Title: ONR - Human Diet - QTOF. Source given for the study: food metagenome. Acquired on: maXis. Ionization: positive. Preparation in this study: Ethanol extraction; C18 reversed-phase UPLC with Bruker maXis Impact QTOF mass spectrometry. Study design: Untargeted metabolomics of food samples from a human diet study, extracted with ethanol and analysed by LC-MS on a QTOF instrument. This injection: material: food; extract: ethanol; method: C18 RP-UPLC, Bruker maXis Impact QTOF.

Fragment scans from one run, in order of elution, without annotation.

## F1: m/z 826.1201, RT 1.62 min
+++ (above 20% of base peak): 622.0281, 188.0705. ++ (5-20%): 205.0969, 623.0308, 644.0121. + (below 5%): 146.0591, 189.0741, 203.0503, 206.0995, 624.0308.

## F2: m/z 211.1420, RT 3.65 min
+++ (above 20% of base peak): 163.0749, 98.9746. ++ (5-20%): 110.9737, 91.0533, 145.0638, 84.9586, 124.9890, 149.0946, 107.0839, 133.0645, 132.0572. + (below 5%): 164.0765, 94.9800, 135.0428.

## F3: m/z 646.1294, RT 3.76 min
+++ (above 20% of base peak): 487.0847. ++ (5-20%): 488.0880, 303.0501, 503.0508, 325.0327, 377.0186, 324.0218, 340.9969, 521.0623, 185.0419, 359.0061, 622.0283. + (below 5%): 395.0299, 465.0987.

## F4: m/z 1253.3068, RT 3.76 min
+++ (above 20% of base peak): 465.1030, 303.0500, 466.1069. ++ (5-20%): 649.1400, 304.0524, 633.1408, 467.1101. + (below 5%): 305.0490, 650.1414, 627.1531, 634.1523.

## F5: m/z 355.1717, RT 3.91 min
+++ (above 20% of base peak): 355.1719. ++ (5-20%): 203.0518. + (below 5%): 110.0722, 129.1014.

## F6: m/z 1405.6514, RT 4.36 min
+++ (above 20% of base peak): 289.2160, 595.3835, 325.1125, 433.3317, 163.0591, 757.4314, 451.2681, 596.3881. ++ (5-20%): 145.0485, 434.3323, 758.4436, 415.3156, 487.1645, 326.1133.

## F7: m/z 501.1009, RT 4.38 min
+++ (above 20% of base peak): 501.0988. ++ (5-20%): 317.0656, 355.0125, 391.0352, 409.0394, 84.0804, 338.0417.

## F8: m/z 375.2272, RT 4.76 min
+++ (above 20% of base peak): 375.2275, 243.1487, 357.2192, 327.2062. ++ (5-20%): 199.1223, 213.1367, 200.1307, 261.1609, 358.2206. + (below 5%): 328.2097, 263.1747, 131.0011, 257.1319, 139.0875.

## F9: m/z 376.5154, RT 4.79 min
+++ (above 20% of base peak): 243.1493, 229.1322. ++ (5-20%): 244.1504, 215.1545, 214.1489, 230.1398, 261.1632, 357.2165, 130.9987, 362.2358. + (below 5%): 213.1380, 263.1731.

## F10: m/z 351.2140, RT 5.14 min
+++ (above 20% of base peak): 201.1376, 349.1898. ++ (5-20%): 351.2110, 202.1401, 111.9946, 185.1063, 186.1157, 107.0502, 257.1286, 213.1366. + (below 5%): 303.1884, 131.0486, 103.0532, 153.0335.

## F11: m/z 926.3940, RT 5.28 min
+++ (above 20% of base peak): 269.0914, 515.2314, 431.1447. ++ (5-20%): 398.1491, 270.0935, 251.0807, 677.2794, 516.2280, 417.1590, 560.2505, 416.1580, 500.1833, 764.3394. + (below 5%): 399.1513.

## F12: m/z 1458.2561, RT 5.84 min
+++ (above 20% of base peak): 441.3727, 423.3628, 442.3758, 424.3651, 997.4657, 163.0595, 981.5065, 599.3972. ++ (5-20%): 617.4083, 600.3969, 405.3530, 635.4154, 339.0873, 959.5332.
